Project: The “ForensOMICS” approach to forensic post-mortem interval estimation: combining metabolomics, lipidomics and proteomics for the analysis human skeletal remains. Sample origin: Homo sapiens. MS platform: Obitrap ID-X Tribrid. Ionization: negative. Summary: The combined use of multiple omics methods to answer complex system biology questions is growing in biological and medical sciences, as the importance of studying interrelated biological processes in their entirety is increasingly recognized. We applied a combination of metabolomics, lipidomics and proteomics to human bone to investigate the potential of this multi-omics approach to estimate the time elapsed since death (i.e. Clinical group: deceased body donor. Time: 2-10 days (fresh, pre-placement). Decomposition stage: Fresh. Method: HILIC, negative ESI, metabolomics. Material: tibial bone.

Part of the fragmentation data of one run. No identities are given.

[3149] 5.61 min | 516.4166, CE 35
# peak_mz|relative abundance
346.075|10
173.408|100
149.451|8
140.641|9
126.828|8
94.070|9
79.839|9
75.397|9

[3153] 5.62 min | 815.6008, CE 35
# peak_mz|relative abundance
815.601|100
579.388|7
551.355|7
412.717|3
281.247|21
253.216|15
241.107|3
197.117|15
179.107|13
161.096|4

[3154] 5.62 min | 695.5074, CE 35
# peak_mz|relative abundance
293.210|65
281.247|100
247.865|56
112.985|57
108.884|59

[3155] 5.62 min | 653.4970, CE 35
# peak_mz|relative abundance
610.986|87
540.711|82
430.512|100
354.659|93
258.100|78
215.872|82
169.794|82
84.116|76

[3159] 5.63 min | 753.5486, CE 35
# peak_mz|relative abundance
673.048|60
513.553|70
405.916|58
285.850|63
187.060|100
146.944|52
143.070|74
118.915|49
115.002|36
113.075|45

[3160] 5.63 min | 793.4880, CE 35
# peak_mz|relative abundance
761.170|37
651.652|28
578.557|27
425.949|30
254.217|27
225.877|30
185.240|25
158.974|100
115.920|44
100.933|83

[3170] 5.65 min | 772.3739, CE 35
# peak_mz|relative abundance
726.478|54
714.353|13
629.919|13
594.382|100
517.242|14
462.284|70
445.020|13
158.974|70
115.920|26
100.933|48

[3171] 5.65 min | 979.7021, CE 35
# peak_mz|relative abundance
475.617|15
458.505|15
314.382|16
173.404|100
147.335|19
147.326|27
147.317|43
147.307|51
147.297|25
147.289|19

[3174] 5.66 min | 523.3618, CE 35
# peak_mz|relative abundance
518.041|89
468.862|97
159.962|92
96.879|100
71.991|94

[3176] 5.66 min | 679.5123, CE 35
# peak_mz|relative abundance
523.213|89
466.300|80
428.704|80
394.778|83
305.187|100
298.205|85
148.822|94

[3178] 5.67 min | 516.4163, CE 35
# peak_mz|relative abundance
440.078|83
357.375|100
355.964|68
335.352|78
299.311|91
223.265|84
160.983|70
111.935|79

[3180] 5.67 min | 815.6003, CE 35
# peak_mz|relative abundance
815.600|100
579.390|10
558.892|5
551.357|7
306.173|5
281.247|20
253.216|19
197.117|24
179.107|21
161.096|6

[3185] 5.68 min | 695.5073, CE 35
# peak_mz|relative abundance
544.758|67
452.378|75
281.246|100
207.157|79
180.897|75
104.130|72

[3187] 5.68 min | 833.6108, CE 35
# peak_mz|relative abundance
833.613|100
281.247|27
253.762|12
253.217|27
164.189|11
117.005|9
103.044|7
98.058|8
92.117|7

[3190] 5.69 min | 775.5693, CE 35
# peak_mz|relative abundance
775.570|100
715.506|13
629.271|12
552.560|12
548.117|10
396.142|11
268.722|11
255.231|19
253.215|19
183.101|21

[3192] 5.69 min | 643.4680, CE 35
# peak_mz|relative abundance
597.371|100
501.849|29
465.272|57
226.121|31
206.038|29
92.006|31

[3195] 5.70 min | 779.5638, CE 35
# peak_mz|relative abundance
779.567|100
695.329|11
662.901|10
523.847|10
281.247|21
255.231|19
253.216|13
187.060|20
143.070|10
125.060|11

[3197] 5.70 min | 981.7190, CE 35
# peak_mz|relative abundance
832.141|84
802.053|82
505.334|100
451.320|89
440.900|81
422.414|94
236.756|82
216.061|72
178.122|68
170.878|71

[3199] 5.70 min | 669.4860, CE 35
# peak_mz|relative abundance
519.455|95
329.043|80
329.018|89
269.276|94
182.960|82
136.125|83
82.089|100

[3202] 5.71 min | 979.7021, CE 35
# peak_mz|relative abundance
801.237|90
573.695|82
489.588|100
484.277|75
364.102|66
311.383|82
282.775|65
255.231|78
207.018|60
179.150|57

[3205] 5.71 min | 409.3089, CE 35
# peak_mz|relative abundance
409.309|100
366.705|6
302.856|6
247.985|8
195.198|6
69.075|7

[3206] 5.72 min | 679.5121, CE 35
# peak_mz|relative abundance
679.515|93
655.521|73
626.396|80
590.178|85
583.883|100
403.037|82
219.016|75
122.944|79
99.965|68

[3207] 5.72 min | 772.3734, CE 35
# peak_mz|relative abundance
726.477|84
712.545|25
594.381|100
462.284|64
297.368|13
184.224|15
176.168|13
158.974|84
115.920|18
100.933|37

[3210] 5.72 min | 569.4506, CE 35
# peak_mz|relative abundance
523.329|49
417.202|5
411.337|6
391.232|100
377.924|6
377.151|6
324.179|6
259.206|6
128.139|6
74.991|6

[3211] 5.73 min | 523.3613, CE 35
# peak_mz|relative abundance
467.248|62
440.436|70
395.336|78
391.232|81
340.945|76
324.934|71
162.858|71
131.902|76
112.985|100

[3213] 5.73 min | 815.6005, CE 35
# peak_mz|relative abundance
815.600|100
553.371|4
281.247|5
279.231|10
255.231|12
253.216|5
197.117|19
179.106|8
161.096|5
151.112|4

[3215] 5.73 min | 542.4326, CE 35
# peak_mz|relative abundance
381.335|91
276.874|87
244.155|92
230.113|100
146.861|97
74.897|76

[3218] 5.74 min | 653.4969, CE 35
# peak_mz|relative abundance
226.438|29
181.666|28
173.411|90
173.401|100
147.344|31
147.326|32
147.317|81
147.306|79
147.297|38
83.627|28

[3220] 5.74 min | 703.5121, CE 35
# peak_mz|relative abundance
703.518|42
361.327|24
299.878|23
269.893|26
133.162|24
113.024|100
88.004|24

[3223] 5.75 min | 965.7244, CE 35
# peak_mz|relative abundance
837.307|88
836.424|97
729.273|96
558.266|100
556.255|81
527.519|89
383.753|80
217.755|79
179.949|73
165.815|79
